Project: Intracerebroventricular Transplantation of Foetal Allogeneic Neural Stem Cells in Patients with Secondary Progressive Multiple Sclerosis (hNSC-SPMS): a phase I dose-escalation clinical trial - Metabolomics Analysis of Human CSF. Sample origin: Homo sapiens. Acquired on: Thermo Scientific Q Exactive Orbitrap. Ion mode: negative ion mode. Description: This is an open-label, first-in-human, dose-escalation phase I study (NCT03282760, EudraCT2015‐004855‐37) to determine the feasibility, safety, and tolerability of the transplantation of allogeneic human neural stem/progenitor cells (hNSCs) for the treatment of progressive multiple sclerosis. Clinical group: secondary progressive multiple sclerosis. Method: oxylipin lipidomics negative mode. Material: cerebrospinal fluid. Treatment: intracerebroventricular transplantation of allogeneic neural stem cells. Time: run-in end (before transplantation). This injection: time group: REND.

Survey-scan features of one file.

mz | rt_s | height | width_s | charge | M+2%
230.1046 | 109 | 3.8e4 | 30 | - | -
214.0733 | 109 | 2.8e4 | 19 | - | -
191.0568 | 109 | 2.8e4 | 21 | - | -
204.0887 | 109 | 2.7e4 | 27 | - | -
233.1044 | 109 | 5.4e4 | 64 | - | -
223.1198 | 109 | 2.8e4 | 62 | - | -
196.9714 | 109 | 2.5e4 | 14 | - | -
327.9743 | 109 | 2.1e4 | 9 | - | -
135.0666 | 109 | 2.8e4 | 35 | - | -
216.1140 | 109 | 2.2e4 | 8 | - | -
225.8972 | 109 | 2.1e4 | 3 | - | -
191.9467 | 110 | 4.3e4 | 144 | - | -
206.0819 | 110 | 3.5e4 | 5 | - | -
242.1047 | 110 | 2.9e4 | 25 | - | -
207.1247 | 110 | 2.2e4 | 39 | - | -
184.0621 | 110 | 2.0e4 | 17 | - | -
146.0714 | 110 | 9.0e4 | 67 | - | -
118.0498 | 110 | 5.5e4 | 69 | - | -
228.0889 | 110 | 2.9e4 | 23 | - | -
270.1363 | 110 | 2.0e4 | 9 | - | -
159.0668 | 111 | 1.2e5 | 31 | - | -
107.0351 | 111 | 1.2e5 | 25 | - | -
107.0432 | 111 | 7.9e4 | 30 | - | -
221.1042 | 111 | 6.1e4 | 64 | - | -
185.0817 | 111 | 5.5e4 | 78 | - | -
156.0559 | 111 | 4.4e4 | 29 | - | -
136.8935 | 111 | 4.1e4 | 92 | - | -
154.0501 | 111 | 3.4e4 | 77 | - | -
190.0729 | 111 | 3.2e4 | 30 | - | -
183.0665 | 111 | 3.0e4 | 42 | - | -
260.1156 | 111 | 2.5e4 | 26 | - | -
213.0884 | 111 | 2.3e4 | 20 | - | -
158.0715 | 111 | 3.5e4 | 56 | - | -
231.0883 | 111 | 3.3e4 | 33 | - | -
256.1206 | 111 | 2.8e4 | 29 | - | -
174.0773 | 111 | 2.6e4 | 25 | - | -
121.0589 | 111 | 2.5e4 | 33 | - | -
212.0937 | 111 | 2.2e4 | 17 | - | -
130.0400 | 111 | 3.0e5 | 72 | - | -
131.0354 | 111 | 1.5e5 | 30 | - | -
121.0508 | 111 | 1.4e5 | 32 | - | -
176.0823 | 111 | 1.1e5 | 67 | - | -
179.1013 | 111 | 5.4e4 | 63 | - | -
122.0236 | 111 | 2.0e4 | 6 | - | -
171.0669 | 112 | 1.0e5 | 31 | - | -
188.0824 | 112 | 6.9e4 | 67 | - | -
165.0773 | 112 | 4.2e4 | 66 | - | -
259.1201 | 112 | 3.7e4 | 65 | - | -
213.0772 | 112 | 3.0e4 | 59 | - | -
165.0548 | 112 | 2.3e4 | 8 | - | -
226.0068 | 112 | 2.2e4 | 3 | - | -
169.0502 | 112 | 2.1e4 | 77 | - | -
225.0074 | 112 | 1.8e5 | 4 | - | -
146.9603 | 112 | 1.7e5 | 78 | - | -
217.1092 | 112 | 1.1e5 | 64 | - | -
144.0557 | 112 | 7.7e4 | 33 | - | -
229.1092 | 112 | 6.6e4 | 36 | - | -
186.0779 | 112 | 5.6e4 | 26 | - | -
161.0825 | 112 | 4.3e4 | 29 | - | -
198.0780 | 112 | 3.4e4 | 26 | - | -
108.0555 | 112 | 2.5e4 | 37 | - | -
132.0557 | 113 | 2.3e5 | 67 | - | -
191.0933 | 113 | 1.1e5 | 64 | - | -
147.0667 | 113 | 1.1e5 | 33 | - | -
203.0934 | 113 | 1.1e5 | 65 | - | -
193.9262 | 113 | 1.0e5 | 102 | - | -
133.0510 | 113 | 1.0e5 | 29 | - | -
245.1042 | 113 | 3.7e4 | 67 | - | -
273.1351 | 113 | 3.0e4 | 49 | - | -
174.8632 | 113 | 2.5e4 | 46 | - | -
210.0781 | 113 | 2.1e4 | 11 | - | -
147.9203 | 113 | 7.5e4 | 96 | - | -
202.0982 | 113 | 6.0e4 | 67 | - | -
236.1405 | 113 | 4.7e4 | 68 | - | -
193.1090 | 113 | 3.9e4 | 63 | - | -
118.9315 | 113 | 3.0e4 | 106 | - | -
258.1361 | 113 | 2.5e4 | 17 | - | -
131.0432 | 113 | 2.3e4 | 31 | - | -
263.1516 | 113 | 2.1e4 | 23 | - | -
281.9051 | 113 | 2.0e4 | 48 | - | -
118.9257 | 113 | 7.9e4 | 68 | - | -
204.1139 | 113 | 5.3e4 | 65 | - | -
255.0876 | 114 | 1.1e5 | 3 | - | -
215.0929 | 114 | 7.6e4 | 76 | - | -
211.0974 | 114 | 3.9e4 | 6 | - | -
127.0389 | 114 | 3.7e4 | 104 | - | -
205.1091 | 114 | 9.7e4 | 62 | - | -
204.0662 | 114 | 4.7e4 | 3 | - | -
219.1249 | 114 | 3.7e4 | 62 | - | -
232.1202 | 114 | 3.7e4 | 30 | - | -
236.0930 | 114 | 3.4e4 | 7 | - | -
249.1358 | 114 | 3.1e4 | 62 | - | -
218.1044 | 114 | 2.9e4 | 30 | - | -
175.8609 | 114 | 2.4e4 | 25 | - | -
190.0981 | 115 | 8.8e4 | 67 | - | -
216.8535 | 115 | 4.3e4 | 97 | - | -
661.2541 | 115 | 4.3e4 | 3 | 2 | -
244.1204 | 115 | 3.8e4 | 31 | - | -
200.0936 | 115 | 2.9e4 | 21 | - | -
246.1250 | 115 | 2.0e4 | 12 | - | -
176.0922 | 115 | 4.4e4 | 64 | - | -
114.9329 | 115 | 9.4e4 | 149 | - | -
275.1516 | 116 | 2.8e4 | 48 | - | -
177.1026 | 116 | 2.2e4 | 10 | - | -
149.9359 | 117 | 1.2e5 | 127 | - | -
243.0182 | 117 | 5.5e4 | 3 | - | -
225.0739 | 117 | 3.4e4 | 7 | - | -
157.0861 | 117 | 1.8e5 | 9 | 1 | -
200.1288 | 117 | 5.3e4 | 4 | - | -
231.1249 | 117 | 3.5e4 | 65 | - | -
236.9121 | 117 | 2.2e4 | 16 | - | -
215.0017 | 117 | 2.4e4 | 5 | - | -
132.9223 | 118 | 7.2e4 | 82 | - | -
261.1352 | 118 | 4.5e4 | 25 | - | -
178.9932 | 119 | 2.0e4 | 10 | - | -
707.7637 | 119 | 7.4e4 | 3 | 2 | -
583.2566 | 121 | 2.6e4 | 2 | - | -
165.0186 | 122 | 4.9e4 | 35 | - | -
199.0065 | 122 | 5.1e4 | 5 | - | -
171.9461 | 122 | 2.4e4 | 60 | - | -
327.9742 | 122 | 2.1e4 | 12 | - | -
304.9147 | 122 | 2.1e4 | 10 | - | -
243.0875 | 123 | 2.1e4 | 10 | - | -
273.0983 | 123 | 3.9e4 | 22 | - | -
144.0445 | 123 | 3.0e4 | 98 | - | -
323.8846 | 123 | 2.5e4 | 97 | - | -
617.7376 | 124 | 5.2e4 | 2 | - | -
343.1401 | 125 | 4.4e4 | 4 | - | -
148.9487 | 125 | 1.9e4 | 83 | - | -
297.1345 | 125 | 5.8e4 | 6 | - | -
212.1288 | 125 | 2.7e4 | 13 | - | -
127.0753 | 125 | 2.2e4 | 28 | - | -
217.0172 | 125 | 4.9e4 | 4 | - | -
117.0592 | 125 | 2.4e4 | 6 | - | -
223.3753 | 125 | 2.1e4 | 7 | - | -
256.1557 | 125 | 1.9e4 | 3 | - | -
224.0928 | 126 | 2.5e4 | 25 | - | -
116.7951 | 126 | 2.0e4 | 7 | - | -
135.0441 | 127 | 6.9e4 | 149 | - | -
226.9972 | 127 | 3.3e4 | 74 | - | -
151.0391 | 127 | 2.8e4 | 34 | - | -
543.2817 | 127 | 2.2e4 | 2 | - | -
209.0790 | 127 | 8.6e4 | 4 | - | -
125.0960 | 127 | 4.6e4 | 10 | - | -
266.0180 | 127 | 3.5e4 | 10 | - | -
271.1191 | 127 | 3.2e4 | 32 | - | -
148.9791 | 127 | 3.0e4 | 70 | - | -
215.0094 | 128 | 4.2e4 | 151 | - | -
360.2396 | 128 | 4.0e4 | 3 | - | -
118.9256 | 129 | 7.3e4 | 5 | - | -
299.9347 | 129 | 1.2e5 | 6 | - | -
355.9875 | 129 | 7.4e4 | 6 | - | -
310.9630 | 129 | 5.7e4 | 6 | - | -
359.9461 | 129 | 4.6e4 | 6 | - | -
345.1557 | 129 | 2.7e4 | 6 | - | -
258.1712 | 129 | 2.3e4 | 3 | - | -
253.0150 | 129 | 6.8e4 | 4 | - | -
227.0924 | 129 | 5.8e4 | 14 | - | -
291.9032 | 129 | 2.9e4 | 4 | - | -
499.9495 | 129 | 2.8e4 | 4 | - | -
229.0113 | 129 | 2.5e4 | 3 | - | -
421.9741 | 129 | 2.4e4 | 3 | - | -
272.9736 | 129 | 2.0e4 | 4 | - | -
264.9659 | 130 | 2.8e5 | 4 | - | -
255.0107 | 130 | 2.1e5 | 5 | - | -
211.0460 | 130 | 1.8e5 | 4 | - | -
431.9615 | 130 | 1.3e5 | 4 | 1 | -
281.0101 | 130 | 1.2e5 | 5 | - | -
307.9479 | 130 | 1.1e5 | 5 | - | -
382.0055 | 130 | 8.7e4 | 3 | - | -
143.0703 | 130 | 8.7e4 | 150 | - | -
310.9314 | 130 | 8.5e4 | 4 | - | -
243.1238 | 130 | 7.4e4 | 13 | - | -
267.9641 | 130 | 7.3e4 | 4 | - | -
247.9633 | 130 | 7.2e4 | 5 | - | -
451.9882 | 130 | 6.7e4 | 3 | 1 | -
254.9368 | 130 | 5.9e4 | 4 | - | -
223.9738 | 130 | 5.3e4 | 4 | - | -
227.0155 | 130 | 5.2e4 | 4 | - | -
375.0535 | 130 | 4.9e4 | 3 | - | -
419.9775 | 130 | 4.9e4 | 3 | - | -
301.9318 | 130 | 4.7e4 | 5 | - | -
307.9321 | 130 | 4.6e4 | 4 | - | -
304.9327 | 130 | 3.7e4 | 4 | - | -
265.9654 | 130 | 3.2e4 | 4 | - | -
321.9999 | 130 | 2.6e4 | 6 | - | -
306.9308 | 130 | 2.5e4 | 3 | - | -
326.9257 | 130 | 2.3e4 | 5 | - | -
287.1508 | 130 | 2.2e4 | 35 | - | -
305.9691 | 130 | 2.0e4 | 3 | - | -
220.9756 | 130 | 1.0e5 | 4 | - | -
308.9307 | 130 | 4.9e4 | 3 | - | -
259.0099 | 130 | 4.8e4 | 12 | - | -
355.0474 | 130 | 4.7e4 | 3 | - | -
407.9842 | 130 | 4.4e4 | 4 | - | -
278.9945 | 130 | 4.4e4 | 4 | - | -
155.1068 | 130 | 3.3e4 | 21 | - | -
589.3039 | 130 | 3.2e4 | 2 | - | -
307.9684 | 130 | 3.2e4 | 6 | - | -
155.0705 | 130 | 3.1e4 | 61 | - | -
